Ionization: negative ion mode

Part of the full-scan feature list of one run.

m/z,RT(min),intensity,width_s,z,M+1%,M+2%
218.862,8.01,5.2e0,3,-,-,-
206.980,8.02,8.1e0,5,-,-,-
160.847,8.02,2.2e1,3,-,-,-
100.929,8.02,2.1e1,4,-,-,-
126.878,8.02,5.2e0,6,-,-,-
206.970,8.03,1.4e1,7,-,-,-
134.896,8.03,1.3e1,8,-,-,-
138.866,8.03,6.1e0,6,-,-,-
161.860,8.04,1.6e1,4,-,-,-
136.873,8.04,9.1e0,5,-,-,-
125.874,8.06,3.1e1,4,-,-,-
132.865,8.06,4.1e0,5,-,-,-
160.841,8.08,2.8e1,6,-,-,-
172.829,8.08,2.6e1,8,-,-,-
562.091,8.08,2.0e1,4,-,-,-
103.919,8.08,1.6e1,5,-,-,-
134.985,8.08,1.0e1,4,-,-,-
146.939,8.08,1.4e1,7,-,-,-
173.875,8.08,1.2e1,5,-,-,-
146.889,8.09,5.1e0,3,-,-,-
125.872,8.10,3.9e1,8,-,-,-
170.835,8.11,3.6e1,9,-,-,-
565.111,8.11,7.1e0,5,-,-,-
124.894,8.12,7.0e0,3,-,-,-
179.834,8.12,4.1e0,5,-,-,-
172.836,8.13,2.9e1,4,-,-,-
127.869,8.13,2.8e1,28,-,-,-
117.928,8.13,1.7e1,19,-,-,-
176.824,8.13,6.8e0,5,-,-,-
128.925,8.13,6.1e0,7,-,-,-
160.843,8.14,2.9e1,4,-,-,-
199.808,8.14,1.9e1,7,-,-,-
174.830,8.14,1.9e1,8,-,-,-
189.857,8.15,7.1e0,4,-,-,-
147.889,8.15,7.1e0,3,-,-,-
143.861,8.15,5.1e0,7,-,-,-
289.803,8.15,4.1e0,4,-,-,-
165.860,8.16,5.1e0,5,-,-,-
152.902,8.16,4.1e0,5,-,-,-
201.806,8.16,4.1e0,5,-,-,-
143.946,8.16,4.1e0,4,-,-,-
170.833,8.17,3.6e1,5,-,-,-
126.875,8.17,5.1e0,2,-,-,-
195.811,8.19,3.0e1,4,-,-,-
190.924,8.19,7.1e0,5,-,-,-
162.985,8.19,1.1e1,4,-,-,-
112.987,8.21,7.1e0,10,-,-,-
165.848,8.21,4.1e0,7,-,-,-
123.900,8.22,1.3e1,4,-,-,-
162.980,8.22,7.8e0,4,-,-,-
124.888,8.22,5.1e0,4,-,-,-
152.905,8.22,4.1e0,5,-,-,-
145.929,8.23,1.5e1,6,-,-,-
183.011,8.23,1.5e1,4,-,-,-
115.918,8.24,3.3e1,9,-,-,-
161.861,8.24,1.7e1,6,-,-,-
182.855,8.24,5.1e0,6,-,-,-
168.836,8.24,2.9e1,15,-,-,-
162.836,8.25,2.9e1,4,-,-,-
129.869,8.25,6.1e0,4,-,-,-
197.809,8.26,2.8e1,18,-,-,-
163.853,8.26,1.1e1,3,-,-,-
144.915,8.26,7.4e0,4,-,-,-
153.866,8.26,5.1e0,4,-,-,-
101.938,8.27,7.1e0,5,-,-,-
172.832,8.28,2.9e1,8,-,-,-
146.941,8.28,1.4e1,6,-,-,-
162.985,8.29,1.1e1,4,-,-,-
125.931,8.29,6.1e0,4,-,-,-
100.933,8.30,2.1e1,11,-,-,-
182.855,8.30,6.5e0,3,-,-,-
170.832,8.31,3.2e1,6,-,-,-
127.870,8.31,2.5e1,9,-,-,-
425.105,8.31,7.1e0,8,-,-,-
137.007,8.32,3.9e1,22,-,-,-
138.871,8.32,6.1e0,7,-,-,-
125.873,8.33,4.4e1,33,-,-,-
511.255,8.33,9.1e0,10,-,-,-
157.865,8.33,5.7e0,4,-,-,-
133.913,8.33,5.1e0,4,-,-,-
164.831,8.34,7.3e0,3,-,-,-
152.894,8.34,4.9e0,5,-,-,-
161.867,8.35,2.0e1,6,-,-,-
264.822,8.35,5.1e0,4,-,-,-
114.935,8.35,1.0e1,9,-,-,-
135.895,8.35,7.2e0,7,-,-,-
172.828,8.37,2.8e1,11,-,-,-
136.872,8.37,9.8e0,4,-,-,-
207.834,8.38,9.0e0,6,-,-,-
141.866,8.39,9.7e0,7,-,-,-
178.977,8.39,8.1e0,7,-,-,-
117.927,8.40,2.2e1,4,-,-,-
183.018,8.40,1.5e1,15,-,-,-
180.861,8.40,7.5e0,3,-,-,-
102.948,8.41,2.8e1,16,-,-,-
162.836,8.42,3.3e1,5,-,-,-
146.937,8.42,1.0e1,6,-,-,-
168.835,8.43,2.6e1,6,-,-,-
162.979,8.44,7.3e0,11,-,-,-
206.974,8.45,1.0e1,5,-,-,-
